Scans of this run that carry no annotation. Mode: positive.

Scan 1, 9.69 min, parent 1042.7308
1042.729 ... 10000
1038.792 ... 1755
1037.776 ... 1373
143.104 ... 882
389.261 ... 856
128.101 ... 822
1040.774 ... 653
117.091 ... 594
782.571 ... 594
233.184 ... 543

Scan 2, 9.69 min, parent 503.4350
503.435 ... 10000
501.420 ... 6387
397.355 ... 2869
133.085 ... 1259
362.227 ... 1028
496.871 ... 978
398.359 ... 973
105.071 ... 896
362.717 ... 885
377.214 ... 742
177.111 ... 726
107.086 ... 698
459.276 ... 698
155.099 ... 693

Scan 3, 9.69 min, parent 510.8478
510.847 ... 10000
133.086 ... 2041
373.216 ... 1977
232.129 ... 1868
144.077 ... 1515
508.579 ... 1406
188.104 ... 1320
177.112 ... 1211
166.091 ... 1010
210.116 ... 988
373.718 ... 983
499.853 ... 956
314.244 ... 782
374.212 ... 733

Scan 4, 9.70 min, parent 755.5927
380.317 ... 10000
755.592 ... 2133
439.391 ... 2089
116.072 ... 1555
753.595 ... 1302
381.319 ... 1202
752.598 ... 1008
496.366 ... 737
741.611 ... 626
752.473 ... 536
478.355 ... 470
117.069 ... 424
497.367 ... 419
334.308 ... 382

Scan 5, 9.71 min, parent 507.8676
499.854 ... 10000
499.353 ... 9443
177.112 ... 6562
373.211 ... 6421
133.086 ... 5986
507.867 ... 5049
505.449 ... 4551
496.877 ... 3970
254.142 ... 3887
188.104 ... 3206
276.155 ... 3057
497.377 ... 2856
144.075 ... 2426
232.130 ... 2334

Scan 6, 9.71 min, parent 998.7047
998.705 ... 10000
993.745 ... 1463
994.753 ... 1122
995.750 ... 832
133.084 ... 346
175.127 ... 216
665.435 ... 178
996.638 ... 178
179.116 ... 167
309.192 ... 167
996.753 ... 163
995.487 ... 154
313.264 ... 152

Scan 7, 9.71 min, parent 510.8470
510.846 ... 10000
499.852 ... 2835
373.214 ... 2708
499.356 ... 2611
508.365 ... 2337
508.579 ... 1871
373.714 ... 1771
500.353 ... 1726
210.115 ... 1665
133.088 ... 1546
177.111 ... 1239
508.488 ... 1121
232.127 ... 1031
188.102 ... 981

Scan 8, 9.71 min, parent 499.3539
210.119 ... 10000
373.217 ... 9189
133.085 ... 8857
254.143 ... 7524
496.573 ... 6523
111.115 ... 5811
146.093 ... 5762
144.077 ... 5620
188.106 ... 5522
362.219 ... 5098
177.111 ... 4951
221.136 ... 4761
497.442 ... 4714
149.135 ... 4189

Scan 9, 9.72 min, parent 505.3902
503.435 ... 10000
499.352 ... 4414
373.212 ... 4048
133.085 ... 3318
177.111 ... 2363
144.078 ... 2257
210.112 ... 1998
232.130 ... 1970
499.853 ... 1836
254.142 ... 1786
496.876 ... 1488
501.418 ... 1426
502.419 ... 1270
373.718 ... 1067

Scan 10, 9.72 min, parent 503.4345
503.437 ... 10000
501.418 ... 5645
397.357 ... 2441
177.110 ... 1543
105.069 ... 1238
133.085 ... 1149
144.078 ... 816
362.719 ... 804
221.138 ... 755
371.236 ... 749
398.357 ... 716
265.162 ... 688
496.873 ... 655
385.365 ... 649

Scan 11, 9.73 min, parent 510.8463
510.846 ... 10000
508.583 ... 2492
188.102 ... 1440
210.118 ... 1357
373.717 ... 1163
508.482 ... 1080
373.210 ... 1071
481.268 ... 1006
437.248 ... 997
358.269 ... 969
133.086 ... 942
177.112 ... 933
309.203 ... 914
374.719 ... 794

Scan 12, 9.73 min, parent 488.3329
488.332 ... 10000
477.338 ... 2837
351.201 ... 2725
477.848 ... 2083
144.077 ... 1851
133.086 ... 1577
195.098 ... 1569
188.105 ... 1379
232.128 ... 1277
163.074 ... 1234
165.054 ... 1140
166.085 ... 1046
155.182 ... 1011
421.246 ... 959

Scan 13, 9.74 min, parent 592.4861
592.487 ... 10000
590.472 ... 1337
397.380 ... 917
554.430 ... 885
589.437 ... 885
203.173 ... 782
346.265 ... 691
589.526 ... 685
133.086 ... 646
211.138 ... 640
249.235 ... 614
532.211 ... 549
105.070 ... 530
107.048 ... 504

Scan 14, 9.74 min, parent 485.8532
351.199 ... 10000
477.342 ... 8174
481.262 ... 5122
232.128 ... 4128
221.139 ... 3972
210.114 ... 3899
188.103 ... 3770
340.205 ... 3625
133.086 ... 3611
177.112 ... 3440
474.870 ... 3381
351.698 ... 2893
477.841 ... 2734
144.073 ... 2474

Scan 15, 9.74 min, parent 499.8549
397.366 ... 10000
268.111 ... 8245

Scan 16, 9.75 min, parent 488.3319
488.332 ... 10000
133.086 ... 1788
351.200 ... 1616
177.111 ... 1392
195.101 ... 1203
477.342 ... 1131
188.101 ... 1050
232.131 ... 874
481.265 ... 842
333.186 ... 754
377.218 ... 710
437.240 ... 666
144.076 ... 646
165.053 ... 646

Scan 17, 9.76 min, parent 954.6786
954.678 ... 10000
950.731 ... 786
949.720 ... 595
951.731 ... 533
177.111 ... 383
187.136 ... 362
767.500 ... 351
161.118 ... 348
176.137 ... 277
147.099 ... 228
825.550 ... 220
291.212 ... 207
952.546 ... 207
952.731 ... 188

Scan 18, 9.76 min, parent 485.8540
351.200 ... 10000
477.340 ... 8545
477.840 ... 8467
177.112 ... 6743
485.857 ... 6104
133.086 ... 5874
351.700 ... 5601
254.100 ... 4612
210.118 ... 3914
144.080 ... 3779
166.088 ... 3469
221.138 ... 3450
340.210 ... 3352
232.130 ... 3276

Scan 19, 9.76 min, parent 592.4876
592.489 ... 10000
590.472 ... 2563
105.069 ... 1432
107.048 ... 775
148.111 ... 775
224.146 ... 729
252.180 ... 729
397.381 ... 690
201.166 ... 663
556.435 ... 624
587.405 ... 618
133.084 ... 598
589.447 ... 598
585.444 ... 532

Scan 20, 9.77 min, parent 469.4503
467.435 ... 10000
469.450 ... 9277
363.371 ... 2815
466.531 ... 2356
467.537 ... 2178
177.109 ... 964
365.382 ... 863
364.386 ... 848
254.100 ... 817
293.299 ... 817
407.339 ... 770
397.361 ... 715
466.318 ... 669
466.825 ... 669

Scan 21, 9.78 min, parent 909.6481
909.650 ... 10000
905.695 ... 2096
906.699 ... 1570
117.092 ... 1360
133.086 ... 1140
539.258 ... 966
184.074 ... 828
905.571 ... 824
173.118 ... 773
115.076 ... 732
907.573 ... 723
907.694 ... 723
665.444 ... 581
709.470 ... 563

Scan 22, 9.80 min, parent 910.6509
910.650 ... 10000
906.696 ... 945
173.119 ... 504
133.087 ... 443
905.693 ... 429
907.704 ... 403
906.574 ... 380
375.233 ... 342
179.118 ... 339
631.248 ... 333
505.335 ... 330
666.453 ... 322
117.093 ... 295
161.122 ... 293

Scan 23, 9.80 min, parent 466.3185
466.318 ... 10000
329.183 ... 3025
188.103 ... 2440
455.840 ... 1403
127.146 ... 1334
364.382 ... 1057
210.119 ... 1038
254.141 ... 1018
330.190 ... 978
423.242 ... 939
363.362 ... 909
464.422 ... 899
406.336 ... 781
455.324 ... 781

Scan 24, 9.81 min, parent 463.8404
329.186 ... 10000
188.101 ... 9795
133.086 ... 9443
254.149 ... 7666
336.251 ... 6191
293.278 ... 5737
455.331 ... 5332
461.848 ... 4822
437.242 ... 4670
318.190 ... 4517
177.116 ... 4265
329.245 ... 3857
221.136 ... 3655
329.689 ... 3401

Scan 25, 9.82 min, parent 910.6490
910.649 ... 10000
184.071 ... 1178
906.699 ... 1139
115.075 ... 996
175.130 ... 917
907.693 ... 854
631.257 ... 797
117.094 ... 769
133.084 ... 695
231.160 ... 695
233.174 ... 689
781.521 ... 660
161.119 ... 649
581.210 ... 644

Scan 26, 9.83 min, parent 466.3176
466.320 ... 10000
177.113 ... 1785
455.330 ... 1633
464.389 ... 1633
119.085 ... 1616
406.333 ... 1515
363.371 ... 1431
329.185 ... 1364
188.108 ... 1331
456.320 ... 1077

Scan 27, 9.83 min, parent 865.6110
865.620 ... 10000
184.073 ... 2332
861.672 ... 1260
862.660 ... 909
862.570 ... 848
175.134 ... 818
113.061 ... 807
178.113 ... 792
117.092 ... 711
863.647 ... 635
491.319 ... 625
863.566 ... 620
665.450 ... 604
794.519 ... 589

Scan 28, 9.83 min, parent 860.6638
860.669 ... 10000
184.072 ... 3660
133.085 ... 1487
723.493 ... 1138
177.111 ... 1089
117.089 ... 869
825.563 ... 863
185.074 ... 826
186.125 ... 796
304.212 ... 796
215.140 ... 783
101.075 ... 753
194.140 ... 753
277.209 ... 740

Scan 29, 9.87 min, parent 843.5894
184.074 ... 10000
840.574 ... 2949
117.090 ... 1664
349.260 ... 1099
738.506 ... 1058
841.491 ... 1050
143.106 ... 994
208.137 ... 986
353.237 ... 929
511.340 ... 889
795.532 ... 889
482.323 ... 872
781.522 ... 872
782.547 ... 840

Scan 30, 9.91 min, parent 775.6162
775.617 ... 10000
380.315 ... 4065
184.073 ... 3701
773.602 ... 3198
687.517 ... 2598
439.391 ... 2512
567.430 ... 2179
689.526 ... 1730
440.392 ... 1675
772.609 ... 1359
455.384 ... 1305
175.134 ... 1268
236.151 ... 1104
756.576 ... 1068

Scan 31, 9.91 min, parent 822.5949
822.596 ... 10000
184.074 ... 6528
819.640 ... 1596
804.548 ... 1493
818.644 ... 1163
679.457 ... 1074
175.134 ... 1039
161.116 ... 984
820.539 ... 826
465.340 ... 791
766.584 ... 778
621.419 ... 722
820.608 ... 709
233.175 ... 702

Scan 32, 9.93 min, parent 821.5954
184.073 ... 10000
821.598 ... 9443
185.076 ... 1182
175.132 ... 901
804.552 ... 781
817.643 ... 741
805.547 ... 696
219.156 ... 691
117.092 ... 686
818.624 ... 601
133.087 ... 571
236.145 ... 561
737.502 ... 546
115.074 ... 531

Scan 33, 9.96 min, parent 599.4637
511.377 ... 10000
599.467 ... 3730
512.378 ... 3301
582.503 ... 2224
296.259 ... 2045
568.445 ... 1865
596.507 ... 1694
542.190 ... 1565
510.371 ... 1445
569.449 ... 1385
513.387 ... 1172
570.463 ... 1035
562.428 ... 916
567.449 ... 881

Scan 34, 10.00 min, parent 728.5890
728.588 ... 10000
708.578 ... 1935
236.149 ... 1875
172.095 ... 1682
133.087 ... 1622
337.104 ... 1608
726.586 ... 1555
709.580 ... 1436
725.565 ... 1384
184.073 ... 1346
117.091 ... 1227
651.432 ... 1205
711.560 ... 1190
239.238 ... 1183

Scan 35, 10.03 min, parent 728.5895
728.587 ... 10000
708.581 ... 1917
726.587 ... 1865
470.347 ... 1495
184.073 ... 1207
459.285 ... 1169
608.405 ... 1162
143.106 ... 1147
117.089 ... 1103
482.313 ... 1096
712.574 ... 1073
593.383 ... 1044
491.315 ... 1036
236.149 ... 1006

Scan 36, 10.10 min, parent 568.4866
568.488 ... 10000
566.470 ... 1202
566.435 ... 1031
105.069 ... 908
464.428 ... 820
216.142 ... 394
565.469 ... 376
224.144 ... 367
211.135 ... 358
565.427 ... 334
172.095 ... 319
465.439 ... 312
552.514 ... 298
203.152 ... 288

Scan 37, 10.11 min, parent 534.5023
534.502 ... 10000
532.477 ... 2271
253.155 ... 933
167.073 ... 890
465.429 ... 778
464.438 ... 768
495.295 ... 746
190.158 ... 688
107.049 ... 650
330.327 ... 618
532.561 ... 549
207.151 ... 528
232.202 ... 416
467.462 ... 341

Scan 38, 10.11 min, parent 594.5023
594.502 ... 10000
592.478 ... 5371
254.097 ... 1111
105.070 ... 802
517.458 ... 802
556.478 ... 688
591.440 ... 688
489.435 ... 612
591.529 ... 562
488.430 ... 499
380.286 ... 480
172.099 ... 461
592.669 ... 442
197.133 ... 423

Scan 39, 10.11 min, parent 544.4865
544.487 ... 10000
542.470 ... 1426
107.048 ... 883
105.071 ... 837
149.064 ... 635
438.412 ... 606
490.396 ... 606
237.114 ... 543
419.349 ... 416
167.073 ... 364
475.410 ... 364

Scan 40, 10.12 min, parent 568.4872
568.488 ... 10000
105.070 ... 876
566.460 ... 718
464.423 ... 629
224.142 ... 367
565.424 ... 295
530.451 ... 268
350.285 ... 238
106.074 ... 234
172.096 ... 234
184.076 ... 212
211.137 ... 210
465.421 ... 210
470.387 ... 208

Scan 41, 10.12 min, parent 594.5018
594.504 ... 10000
592.486 ... 1702
313.269 ... 821
105.072 ... 684
591.455 ... 684
558.446 ... 588
499.386 ... 583
490.397 ... 567
579.479 ... 547
254.104 ... 375
555.465 ... 360
323.261 ... 345
255.102 ... 329
486.370 ... 324

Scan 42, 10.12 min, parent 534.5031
534.502 ... 10000
532.484 ... 1270
253.156 ... 981
531.448 ... 972
190.159 ... 575
532.369 ... 527
466.440 ... 467
135.106 ... 410
495.299 ... 376
464.425 ... 354
149.057 ... 320
167.066 ... 311
163.128 ... 298
419.358 ... 289

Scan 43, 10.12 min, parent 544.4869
544.490 ... 10000
542.469 ... 2017
490.402 ... 1115
105.072 ... 1099
542.525 ... 1008
440.423 ... 786
475.413 ... 764
541.517 ... 557
438.412 ... 478
181.094 ... 467
286.246 ... 414
441.428 ... 382
390.322 ... 334

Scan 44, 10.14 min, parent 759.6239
759.624 ... 10000
380.317 ... 8638
757.606 ... 3999
439.388 ... 3467
381.319 ... 2411
116.071 ... 1954
265.252 ... 926
756.587 ... 905
679.466 ... 870
336.325 ... 859
184.074 ... 756
282.281 ... 668
755.597 ... 643
741.613 ... 601

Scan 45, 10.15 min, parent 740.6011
740.604 ... 10000
378.303 ... 5853
380.317 ... 5152
724.568 ... 3731
491.320 ... 2223
236.146 ... 2122
725.568 ... 1921
549.355 ... 1909
709.474 ... 1897
437.373 ... 1734
577.370 ... 1520
695.457 ... 1507
101.061 ... 1482
470.346 ... 1470

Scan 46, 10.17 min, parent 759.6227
380.316 ... 10000
759.624 ... 8691
757.608 ... 5015
381.316 ... 3467
756.588 ... 2206
439.388 ... 2032
116.071 ... 1749
382.323 ... 1078
755.582 ... 809
440.392 ... 660
155.104 ... 625
161.121 ... 614
563.379 ... 575
219.163 ... 572

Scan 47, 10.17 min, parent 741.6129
741.614 ... 10000
380.315 ... 5835
739.597 ... 3208
378.302 ... 2081
116.070 ... 1577
381.320 ... 1460
379.305 ... 894
437.373 ... 777
439.386 ... 681
440.392 ... 449
491.317 ... 432
336.327 ... 429
334.311 ... 427
115.074 ... 424

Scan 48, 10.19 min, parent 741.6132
741.614 ... 10000
380.316 ... 6650
381.318 ... 1760
439.388 ... 1371
116.071 ... 1343
378.298 ... 1276
739.596 ... 692
265.254 ... 445
336.325 ... 432
379.304 ... 392
437.374 ... 238
440.394 ... 238
382.322 ... 228
334.309 ... 215

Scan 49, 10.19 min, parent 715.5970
715.597 ... 10000
380.316 ... 3708
352.286 ... 2086
116.070 ... 1107
439.388 ... 952
713.583 ... 897
713.469 ... 850
381.322 ... 772
237.219 ... 655
505.333 ... 589
219.158 ... 585
447.290 ... 538
594.387 ... 526
107.086 ... 515

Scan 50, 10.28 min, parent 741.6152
741.616 ... 10000
380.317 ... 7808
381.319 ... 1759
116.071 ... 1261
439.390 ... 1143
265.252 ... 509
440.392 ... 270
336.326 ... 257
378.298 ... 218
382.324 ... 189
334.310 ... 181
398.328 ... 156

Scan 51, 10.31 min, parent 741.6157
741.616 ... 10000
380.317 ... 7271
381.320 ... 1927
439.390 ... 1181
116.071 ... 1172
265.253 ... 407
336.325 ... 338
440.393 ... 338
382.322 ... 276
378.300 ... 154
334.308 ... 146

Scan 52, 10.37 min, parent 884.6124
609.270 ... 10000
610.275 ... 2998
591.259 ... 2620
608.265 ... 1965
549.251 ... 1077
592.262 ... 951
548.250 ... 767
161.116 ... 763
550.253 ... 731
607.402 ... 731
389.246 ... 722
173.117 ... 700
825.554 ... 691
840.571 ... 655

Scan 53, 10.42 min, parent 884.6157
609.271 ... 10000
610.275 ... 3508
591.258 ... 3364
608.262 ... 2927
549.250 ... 1478
592.261 ... 1011
723.473 ... 893
117.090 ... 889
175.131 ... 889
563.370 ... 820
611.287 ... 798
548.241 ... 793
234.180 ... 789
884.616 ... 753

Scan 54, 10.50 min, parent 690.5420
690.542 ... 10000
259.184 ... 1017
101.061 ... 938
438.262 ... 938
117.089 ... 922
142.936 ... 883
687.447 ... 883
175.130 ... 867
186.121 ... 851
688.525 ... 796
233.175 ... 780
445.954 ... 764
687.510 ... 685
621.425 ... 662

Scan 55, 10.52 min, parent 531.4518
253.155 ... 10000
165.067 ... 2328
254.158 ... 1967
531.454 ... 1512
235.142 ... 1162
207.147 ... 630
107.050 ... 614
529.444 ... 583
219.172 ... 447
423.377 ... 420
255.097 ... 408
420.354 ... 400
528.417 ... 392
105.070 ... 350

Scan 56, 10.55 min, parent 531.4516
253.155 ... 10000
165.068 ... 3892
254.158 ... 1827
531.449 ... 1478
235.143 ... 1018
529.451 ... 790
149.058 ... 525
166.068 ... 516
219.173 ... 465
528.434 ... 428
107.048 ... 404
193.138 ... 344
163.109 ... 302

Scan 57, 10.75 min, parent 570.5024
570.503 ... 10000
568.483 ... 2671
471.353 ... 920
105.070 ... 780
566.446 ... 574
567.430 ... 574

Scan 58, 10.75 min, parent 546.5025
546.505 ... 10000
149.063 ... 2195
419.350 ... 2067
544.488 ... 1389
105.073 ... 1322
475.422 ... 1168
163.112 ... 1114
149.100 ... 899
440.439 ... 879
167.070 ... 671
219.172 ... 597
107.051 ... 584
149.139 ... 470
420.350 ... 470

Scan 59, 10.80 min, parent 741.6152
380.317 ... 10000
741.616 ... 9888
381.320 ... 1782
116.071 ... 1527
439.390 ... 1317
265.252 ... 771
336.325 ... 323
382.323 ... 281
440.392 ... 244

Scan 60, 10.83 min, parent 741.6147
741.616 ... 10000
380.317 ... 8281
381.320 ... 1982
439.388 ... 1483
116.072 ... 1362
336.325 ... 613
265.253 ... 486
440.394 ... 444
382.320 ... 260
398.331 ... 233

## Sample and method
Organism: Cyanobacteria
Mass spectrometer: maXis
Title: Cyanobacteria Plate 32 33 34
MassIVE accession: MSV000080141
